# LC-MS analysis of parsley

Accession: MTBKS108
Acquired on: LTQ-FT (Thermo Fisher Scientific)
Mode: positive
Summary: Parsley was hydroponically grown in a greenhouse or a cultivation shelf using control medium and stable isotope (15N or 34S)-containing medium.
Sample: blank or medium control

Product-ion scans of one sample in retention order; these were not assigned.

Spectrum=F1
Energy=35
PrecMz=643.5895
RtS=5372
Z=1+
#mz  Relative intensity %
247.9298  14
277.2695  20
293.1728  24
348.1441  20
349.9871  15
382.4052  21
393.3145  26
442.4852  26
449.5431  26
486.5229  16
487.4886  20
491.3728  24
522.9207  24
526.5681  16
585.5391  12
595.1879  30
597.9350  61
601.2222  12
603.3608  22
626.7498  100
627.9184  30
$$$$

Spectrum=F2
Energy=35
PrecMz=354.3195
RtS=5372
#mz  Relative intensity %
295.1485  8
313.2655  100
326.4045  10
331.1146  46
336.3337  7
$$$$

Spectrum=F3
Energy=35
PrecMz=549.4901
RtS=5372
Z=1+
#mz  Relative intensity %
180.1379  20
219.2263  20
237.1494  44
239.0779  63
257.2332  12
298.3289  100
309.3552  22
409.8201  14
418.8356  18
432.1023  12
447.2122  13
461.1967  20
475.5359  13
486.7582  26
493.5589  18
503.8071  19
508.3958  21
509.3494  23
513.3996  23
525.8647  15
528.6921  38
531.3229  92
$$$$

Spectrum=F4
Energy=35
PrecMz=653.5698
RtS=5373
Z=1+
#mz  Relative intensity %
389.1808  7
401.3839  4
617.4691  3
635.5724  100
$$$$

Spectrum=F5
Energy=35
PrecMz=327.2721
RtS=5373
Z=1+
#mz  Relative intensity %
111.0481  3
129.0113  5
143.0059  7
213.0033  5
214.0198  6
227.1029  4
228.1021  4
249.2408  8
250.2564  7
282.2923  7
292.3604  6
297.2590  4
309.2471  48
310.2159  100
$$$$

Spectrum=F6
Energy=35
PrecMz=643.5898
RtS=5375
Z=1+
#mz  Relative intensity %
213.2197  21
265.3290  25
336.3027  43
344.2246  25
354.8975  31
427.0151  58
482.4412  15
490.4065  48
505.5194  43
516.5181  37
525.0906  19
540.3168  29
546.7548  15
554.7615  27
561.3392  21
591.3510  27
595.7787  25
602.7944  31
612.7894  21
616.5158  35
625.8895  100
627.2775  23
$$$$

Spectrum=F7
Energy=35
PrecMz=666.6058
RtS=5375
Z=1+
#mz  Relative intensity %
209.1769  13
353.3918  9
381.3892  8
389.3854  9
391.4104  8
411.4228  7
417.4169  7
440.1733  9
466.3441  7
469.6663  19
511.1519  13
553.3599  9
600.2637  11
605.7841  7
618.5602  21
622.2736  23
624.0727  8
625.6045  18
632.7446  11
639.1210  7
649.5681  100
657.4120  10
$$$$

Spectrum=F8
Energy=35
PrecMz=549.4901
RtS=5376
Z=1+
#mz  Relative intensity %
197.0668  17
235.9092  14
237.1516  97
239.1162  100
257.1404  24
257.7758  71
283.3392  18
298.3629  56
309.7670  31
313.3541  43
429.3081  21
475.3179  22
489.5434  38
505.9858  39
508.1428  65
516.6862  26
519.7502  24
521.6141  14
530.7339  56
531.4489  89
532.5356  32
539.7396  43
$$$$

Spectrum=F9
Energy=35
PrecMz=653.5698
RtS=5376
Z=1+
#mz  Relative intensity %
309.1584  4
383.4005  11
389.4136  4
401.0441  7
625.3681  5
635.6022  100
$$$$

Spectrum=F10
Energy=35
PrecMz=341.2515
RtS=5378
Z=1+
#mz  Relative intensity %
247.2661  3
305.3663  5
323.2753  100
$$$$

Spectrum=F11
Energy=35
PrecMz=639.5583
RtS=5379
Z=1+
#mz  Relative intensity %
191.1738  4
265.0672  4
297.3463  8
333.1737  4
361.3113  5
369.2507  10
371.2902  25
387.2648  10
389.4304  62
406.8411  29
425.3824  7
437.3044  7
441.4987  5
561.6860  6
563.3383  10
573.5643  5
595.2972  6
604.3596  9
611.6683  29
613.1403  7
620.8540  19
621.5359  100
$$$$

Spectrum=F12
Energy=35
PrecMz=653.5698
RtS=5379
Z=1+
#mz  Relative intensity %
201.1765  7
313.1046  5
383.3375  14
389.2952  13
401.4196  4
403.3024  4
487.4718  4
504.1180  3
607.5833  3
608.4229  4
635.1315  11
635.7886  100
$$$$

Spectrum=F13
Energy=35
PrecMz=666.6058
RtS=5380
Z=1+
#mz  Relative intensity %
223.0175  15
241.0334  13
311.3540  19
377.3466  14
397.3390  17
405.3266  10
429.2484  18
435.1041  12
463.4106  9
473.3811  10
532.2626  11
551.4052  13
602.5733  14
607.5609  16
611.6943  12
618.4035  10
621.8753  27
623.9688  9
639.5767  13
648.9129  49
649.7226  100
650.6141  11
$$$$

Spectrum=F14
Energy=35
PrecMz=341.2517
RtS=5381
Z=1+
#mz  Relative intensity %
305.3292  5
323.3031  100
$$$$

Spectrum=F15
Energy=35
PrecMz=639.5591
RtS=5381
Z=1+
#mz  Relative intensity %
251.2821  5
359.2629  4
371.1019  9
387.2172  37
389.2228  98
407.1203  36
409.1473  5
437.9295  6
484.1299  5
540.2095  7
541.4047  5
563.4050  7
569.2249  5
570.5453  7
577.9431  5
579.4736  7
581.2249  5
599.3167  6
611.0626  30
611.6699  17
620.4484  9
621.5633  100
$$$$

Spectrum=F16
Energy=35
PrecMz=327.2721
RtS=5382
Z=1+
#mz  Relative intensity %
108.9753  3
129.0165  6
129.9484  3
141.0445  3
143.0505  4
155.1493  4
169.0438  3
213.1306  6
214.1350  5
227.0914  7
228.1034  7
249.2231  4
250.1999  7
282.2477  4
292.3625  4
297.2380  3
309.2678  63
310.2239  100
$$$$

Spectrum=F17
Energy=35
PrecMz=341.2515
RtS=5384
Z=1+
#mz  Relative intensity %
305.3575  4
323.3022  100
$$$$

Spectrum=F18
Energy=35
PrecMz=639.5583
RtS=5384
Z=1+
#mz  Relative intensity %
217.0368  8
355.2799  7
369.2778  14
375.3383  6
387.3710  22
389.2479  92
390.4018  5
405.9187  9
406.8453  44
407.4600  14
411.6525  10
437.3414  10
462.3474  8
535.5975  5
562.9532  6
565.3826  6
566.6541  12
575.2460  10
611.6857  13
616.6828  7
618.4055  7
621.5451  100
$$$$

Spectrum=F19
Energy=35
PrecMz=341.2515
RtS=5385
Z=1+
#mz  Relative intensity %
123.0283  4
325.2757  100
$$$$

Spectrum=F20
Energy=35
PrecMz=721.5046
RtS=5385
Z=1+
#mz  Relative intensity %
358.0113  14
387.7463  19
391.3975  11
452.9877  14
469.7885  13
503.2263  15
515.8591  38
536.5136  15
558.5656  13
574.4633  13
580.4716  15
583.2121  25
619.5834  18
659.2895  23
663.2559  15
674.9211  23
677.8585  15
684.4894  14
700.0673  23
703.3950  100
704.4103  17
707.0403  14
$$$$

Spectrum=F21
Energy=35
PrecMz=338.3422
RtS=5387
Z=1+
#mz  Relative intensity %
109.0849  3
111.0340  3
135.0796  5
139.0768  3
148.9983  7
156.1559  4
163.0858  4
170.2089  4
177.1795  7
184.1452  4
191.2159  4
198.2231  4
212.1779  6
219.2479  3
226.2204  8
254.2699  9
268.2439  6
282.3314  7
320.7319  22
321.3420  100
$$$$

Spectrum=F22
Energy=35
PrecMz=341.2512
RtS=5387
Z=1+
#mz  Relative intensity %
122.8547  5
301.3492  4
307.3319  3
314.3316  12
315.3605  3
325.3080  100
$$$$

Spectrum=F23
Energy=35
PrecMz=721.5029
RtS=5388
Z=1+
#mz  Relative intensity %
291.3464  20
371.2730  25
411.3542  20
467.1988  21
534.0692  33
539.2123  30
551.7584  18
573.7043  23
575.7736  18
606.0820  30
623.1765  18
661.8976  41
663.5936  21
675.1207  56
680.1856  25
682.6403  29
688.7811  27
700.3065  47
702.6558  100
703.2926  76
704.1442  69
704.7761  18
$$$$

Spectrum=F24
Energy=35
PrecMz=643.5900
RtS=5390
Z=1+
#mz  Relative intensity %
194.8997  19
244.1742  14
295.6965  33
335.0895  20
353.2042  18
402.2955  18
405.2635  21
442.7415  21
467.9965  25
469.3597  40
517.2391  29
526.5821  14
550.9436  16
561.2661  20
580.6074  25
597.1484  25
599.4963  21
625.1351  100
625.9498  91
641.9381  21
$$$$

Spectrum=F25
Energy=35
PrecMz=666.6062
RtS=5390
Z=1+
#mz  Relative intensity %
207.9922  21
234.2660  20
278.1754  14
309.8192  29
325.1976  27
328.3829  14
483.4023  24
494.7165  19
534.6887  21
552.2809  16
563.0291  15
565.4771  16
567.4777  13
592.1185  23
593.5782  18
603.8647  18
606.1787  14
620.8138  20
622.2515  33
629.8651  21
648.0917  100
648.7057  37
$$$$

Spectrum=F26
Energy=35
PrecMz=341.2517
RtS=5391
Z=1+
#mz  Relative intensity %
122.9913  3
247.1753  3
307.0872  7
314.3147  14
325.2947  100
$$$$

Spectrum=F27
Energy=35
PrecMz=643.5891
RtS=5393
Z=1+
#mz  Relative intensity %
241.1547  24
248.7478  16
271.2352  18
289.3238  18
335.6866  37
355.2731  28
389.2114  26
393.3651  22
439.7627  18
464.5316  21
525.4532  22
543.1517  18
545.5056  24
559.6665  43
589.8491  16
594.7637  27
601.7862  21
611.4097  21
625.0189  100
625.8464  100
634.7913  37
641.6876  31
$$$$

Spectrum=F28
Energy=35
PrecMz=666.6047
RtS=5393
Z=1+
#mz  Relative intensity %
196.8283  15
253.9477  12
398.7375  16
441.0706  15
465.4326  21
480.8322  12
523.5815  13
537.1618  29
564.9521  15
576.4539  17
581.6364  24
592.1865  20
605.3837  12
606.2363  15
610.6993  16
620.0405  25
625.3064  25
634.4911  12
648.3030  100
649.1412  77
650.2620  42
656.9988  22
$$$$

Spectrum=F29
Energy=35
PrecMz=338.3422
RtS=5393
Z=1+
#mz  Relative intensity %
109.0293  3
135.0644  4
142.0983  3
149.0607  4
163.0373  5
170.0665  4
177.1987  4
184.1538  4
191.2437  3
198.1977  3
212.1925  6
226.1970  4
240.3020  10
268.2041  6
282.3103  5
303.3199  74
320.2458  8
321.3843  100
$$$$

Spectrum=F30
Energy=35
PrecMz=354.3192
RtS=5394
#mz  Relative intensity %
295.2383  6
313.2953  100
331.1259  48
336.3168  6
$$$$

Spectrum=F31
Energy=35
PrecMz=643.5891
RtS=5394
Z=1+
#mz  Relative intensity %
297.8859  21
305.3768  16
337.7304  32
425.3745  19
437.3962  23
443.0925  26
512.6167  25
525.0077  21
573.6758  19
585.6152  41
586.2534  19
587.4835  16
589.4471  22
599.4886  27
601.5267  18
604.4810  16
610.5135  16
615.4183  74
625.4749  21
627.1660  100
628.0723  60
636.7369  22
$$$$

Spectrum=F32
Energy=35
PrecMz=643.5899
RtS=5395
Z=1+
#mz  Relative intensity %
253.3088  11
280.8581  12
313.2917  21
391.2728  19
392.9676  12
421.2612  13
431.3430  23
457.9682  13
494.2183  20
527.0133  10
561.0783  19
585.2350  10
597.3959  35
599.1210  16
601.1553  20
608.1649  13
612.6290  11
625.0324  82
625.9636  100
634.1121  19
$$$$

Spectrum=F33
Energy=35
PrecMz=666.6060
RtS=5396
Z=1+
#mz  Relative intensity %
276.9178  18
283.1033  15
399.0413  16
447.9579  18
475.3730  16
535.5836  21
576.8624  15
579.2862  16
584.1578  16
599.5623  28
607.6667  31
617.9073  17
621.0275  12
622.7606  18
648.0350  100
649.4470  17
$$$$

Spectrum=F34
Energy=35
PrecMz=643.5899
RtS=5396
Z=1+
#mz  Relative intensity %
190.7866  23
224.0612  20
229.0509  23
293.9131  15
312.9918  26
349.3521  18
450.1203  21
473.3868  31
519.2089  21
577.3975  18
579.4961  42
580.2820  21
593.5008  18
598.1390  70
602.9388  39
609.1607  23
613.3038  31
617.2101  32
626.2917  68
627.1349  39
629.4633  36
635.2732  100
$$$$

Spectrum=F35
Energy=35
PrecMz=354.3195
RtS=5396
#mz  Relative intensity %
295.2080  7
313.2649  100
331.1180  51
336.3090  8
$$$$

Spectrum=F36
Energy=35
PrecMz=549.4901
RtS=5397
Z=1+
#mz  Relative intensity %
237.0821  21
239.1224  26
298.3545  8
299.3170  17
309.3394  12
313.2250  19
327.2938  8
364.4203  7
371.3209  8
400.8658  10
421.0644  9
434.1999  10
482.3193  8
503.2547  23
505.2286  21
517.6288  11
526.4263  11
528.7510  8
530.3135  15
531.5030  100
532.2910  11
533.7077  15
$$$$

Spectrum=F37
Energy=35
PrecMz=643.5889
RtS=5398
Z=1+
#mz  Relative intensity %
208.1813  18
306.0473  20
336.2238  18
353.4229  22
447.0283  31
468.1738  18
471.3724  20
528.5518  25
531.3541  22
535.4528  37
584.1834  18
585.2439  26
595.6689  36
598.3158  18
599.1203  18
603.0734  22
619.1489  22
620.2480  20
620.8632  51
626.3044  100
627.5108  53
635.0654  38
$$$$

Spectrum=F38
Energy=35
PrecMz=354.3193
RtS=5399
#mz  Relative intensity %
295.2010  6
313.2257  100
331.0014  49
336.3076  7
$$$$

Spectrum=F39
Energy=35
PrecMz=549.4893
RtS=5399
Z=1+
#mz  Relative intensity %
205.1535  15
219.0577  34
237.2411  40
257.3234  22
275.2335  19
295.2335  33
296.3488  43
311.2761  21
313.3615  19
349.2787  15
383.3535  16
389.4542  17
406.3451  31
455.4185  16
461.6631  18
482.3781  16
489.9464  23
504.1851  15
530.7427  100
531.4179  85
532.2487  22
533.3911  21
$$$$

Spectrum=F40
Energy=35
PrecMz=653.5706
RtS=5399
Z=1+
#mz  Relative intensity %
383.4160  18
401.2645  11
406.7285  3
443.4116  6
610.7298  3
612.4081  4
634.8631  5
635.5722  100
636.3068  4
$$$$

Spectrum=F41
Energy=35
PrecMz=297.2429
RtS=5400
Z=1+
#mz  Relative intensity %
135.1185  3
197.0681  9
211.0641  6
221.2284  5
225.1438  4
237.1673  9
239.1642  12
241.1658  5
243.2380  5
255.2307  4
261.2507  7
279.1700  100
281.1769  13
$$$$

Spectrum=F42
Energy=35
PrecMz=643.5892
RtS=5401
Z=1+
#mz  Relative intensity %
193.0693  28
269.1167  14
309.3074  16
446.0613  14
458.9061  17
471.5242  54
478.4241  11
510.3234  39
521.2811  17
523.4528  20
553.7439  14
555.7748  22
595.5978  12
598.3102  36
600.3398  47
604.9736  33
626.2962  100
627.2825  17
633.4843  33
635.6705  24
$$$$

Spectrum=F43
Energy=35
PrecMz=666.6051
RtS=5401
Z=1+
#mz  Relative intensity %
213.1060  9
287.2789  13
313.0458  8
340.7547  13
439.2975  8
464.8063  8
469.4177  16
477.9988  15
498.4602  28
505.7042  8
511.2278  8
519.8369  13
525.0067  17
541.0828  10
551.3717  14
608.0425  10
611.7373  38
621.5369  18
631.5536  13
649.4665  100
650.4307  55
658.3200  28
$$$$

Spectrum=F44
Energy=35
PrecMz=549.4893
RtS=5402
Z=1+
#mz  Relative intensity %
219.2325  7
237.1674  20
239.0086  48
257.2242  18
281.1589  12
295.1304  7
371.3845  10
405.1345  8
419.3312  8
432.9652  11
461.6628  9
489.5427  9
499.3502  12
500.6553  12
504.1922  15
524.1668  10
525.6198  14
530.8558  100
531.5692  88
532.4999  12
533.3470  12
540.0932  18
$$$$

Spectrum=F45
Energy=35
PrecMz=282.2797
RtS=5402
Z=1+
#mz  Relative intensity %
94.9717  4
109.0235  4
122.9479  6
124.9809  3
128.0700  4
135.0581  6
137.0778  5
139.0838  3
141.9945  3
149.1281  8
156.0269  3
163.1793  6
170.0703  5
177.0480  6
191.1828  5
198.1888  6
212.2228  5
247.3048  88
264.1892  5
265.1929  100
$$$$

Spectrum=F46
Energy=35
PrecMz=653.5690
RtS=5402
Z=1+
#mz  Relative intensity %
200.9739  6
214.9679  6
351.2664  4
353.0048  3
369.4058  5
383.4584  17
389.2896  12
406.9838  6
443.5344  4
471.4851  5
616.5458  4
635.1092  13
635.7222  100
643.9940  4
$$$$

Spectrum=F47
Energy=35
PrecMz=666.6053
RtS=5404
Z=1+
#mz  Relative intensity %
291.3123  9
307.3552  17
313.2269  10
328.2152  9
345.8091  12
351.2388  15
385.3309  10
390.9009  26
396.1245  12
436.4695  13
454.4301  14
465.5380  18
469.3504  9
497.5795  9
538.9760  10
618.5671  9
637.5638  10
639.3721  12
649.0480  20
649.7078  100
650.7165  17
652.3244  14
$$$$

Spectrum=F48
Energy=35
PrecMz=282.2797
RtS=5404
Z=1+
#mz  Relative intensity %
94.8942  5
96.9370  4
108.9777  4
110.9162  5
114.0058  4
125.0500  4
128.1032  5
135.0514  8
137.1257  4
142.0583  4
149.0439  8
151.1885  5
156.0777  4
163.0981  9
177.1205  7
191.1067  5
198.2039  5
212.1626  5
226.1532  4
247.1898  97
264.1664  8
265.2159  100
$$$$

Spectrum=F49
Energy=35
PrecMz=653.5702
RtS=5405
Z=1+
#mz  Relative intensity %
201.1599  3
215.1783  4
351.4235  3
369.3158  3
383.4735  15
401.2768  6
635.0590  5
635.6974  100
$$$$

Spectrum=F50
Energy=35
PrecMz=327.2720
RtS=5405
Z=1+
#mz  Relative intensity %
111.0501  3
129.0251  3
142.9782  4
144.9643  3
213.0991  4
214.0061  6
227.1377  5
228.1489  4
250.2839  5
291.1920  3
292.3655  4
309.2535  38
310.1753  100
$$$$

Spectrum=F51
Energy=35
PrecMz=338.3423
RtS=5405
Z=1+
#mz  Relative intensity %
108.9957  4
135.1027  7
136.1334  3
149.1833  9
156.1379  4
157.1450  4
163.0114  5
171.1707  3
177.1133  8
184.1476  3
191.2224  3
198.2091  6
212.1844  5
237.1456  3
240.2977  6
268.2126  8
282.2832  4
303.3052  60
321.2404  100
322.3170  79
$$$$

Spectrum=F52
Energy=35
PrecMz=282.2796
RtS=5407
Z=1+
#mz  Relative intensity %
94.9653  4
96.9949  4
109.0508  4
122.9926  4
127.9544  4
135.0773  5
137.0498  4
149.1118  9
151.0105  4
163.1247  8
167.1237  3
170.1232  4
177.1175  4
184.2013  6
191.1351  4
198.2241  4
212.2140  3
247.1671  84
265.1867  100
$$$$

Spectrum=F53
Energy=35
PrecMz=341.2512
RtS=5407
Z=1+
#mz  Relative intensity %
120.9999  3
142.9729  3
173.0867  3
305.3649  5
323.2977  100
$$$$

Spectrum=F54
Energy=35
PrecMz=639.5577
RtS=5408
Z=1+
#mz  Relative intensity %
205.0333  13
249.1826  6
311.3661  19
316.8098  9
323.2134  10
357.3875  7
359.2288  13
371.2789  18
387.2760  30
389.2795  76
406.9930  50
466.3784  6
482.2063  7
518.3527  7
579.5281  13
590.1795  8
595.3098  6
598.1670  7
611.5035  36
619.9644  9
621.5193  100
622.4139  13
$$$$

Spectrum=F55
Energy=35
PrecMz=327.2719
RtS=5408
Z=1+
#mz  Relative intensity %
128.9384  3
155.0472  3
213.1261  5
214.1070  4
227.1926  3
249.2478  4
250.2346  8
282.2956  6
292.2049  5
297.1994  3
309.2967  38
310.2522  100
$$$$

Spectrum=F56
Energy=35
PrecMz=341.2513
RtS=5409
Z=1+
#mz  Relative intensity %
143.0155  4
173.0480  5
187.1025  5
247.2963  7
323.3405  100
$$$$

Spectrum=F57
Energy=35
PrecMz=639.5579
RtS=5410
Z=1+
#mz  Relative intensity %
201.1146  14
219.0945  6
278.0977  5
313.1133  4
347.3102  4
357.1877  6
367.1642  5
371.3988  20
373.2545  5
385.3907  5
387.3273  33
388.0310  5
389.3570  64
406.9107  36
417.1672  5
555.4857  6
593.6321  12
595.5701  11
601.2662  7
611.6580  11
621.4673  100
622.4245  13
$$$$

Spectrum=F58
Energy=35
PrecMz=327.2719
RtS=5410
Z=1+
#mz  Relative intensity %
96.8565  3
110.9330  3
128.9914  7
143.0735  4
183.1359  4
213.0009  9
214.1292  4
227.1745  5
228.1311  3
249.2195  6
250.3077  9
279.2333  4
281.1505  3
282.2833  7
291.3448  3
292.3184  7
297.2570  6
299.3398  5
309.3756  55
310.3784  100
$$$$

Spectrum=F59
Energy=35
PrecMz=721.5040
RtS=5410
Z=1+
#mz  Relative intensity %
239.1122  15
371.1777  24
386.9524  11
495.3585  21
519.3444  13
558.5611  13
623.0372  11
634.9634  10
641.8752  9
645.4871  33
647.3299  15
667.3527  18
668.3058  17
677.7202  18
685.6113  11
691.8745  15
702.6938  49
703.3936  100
704.1916  20
711.9955  40
$$$$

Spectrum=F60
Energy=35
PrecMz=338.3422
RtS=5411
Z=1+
#mz  Relative intensity %
110.9736  5
123.1181  4
124.9763  4
134.9732  5
137.0130  4
142.0768  5
149.0424  7
163.1301  7
164.0058  5
171.0855  7
177.1057  4
181.1844  4
191.2148  5
212.1205  4
226.0382  6
255.3076  5
268.3182  4
296.7646  4
303.3302  53
304.3771  77
321.2683  100
322.3474  100
$$$$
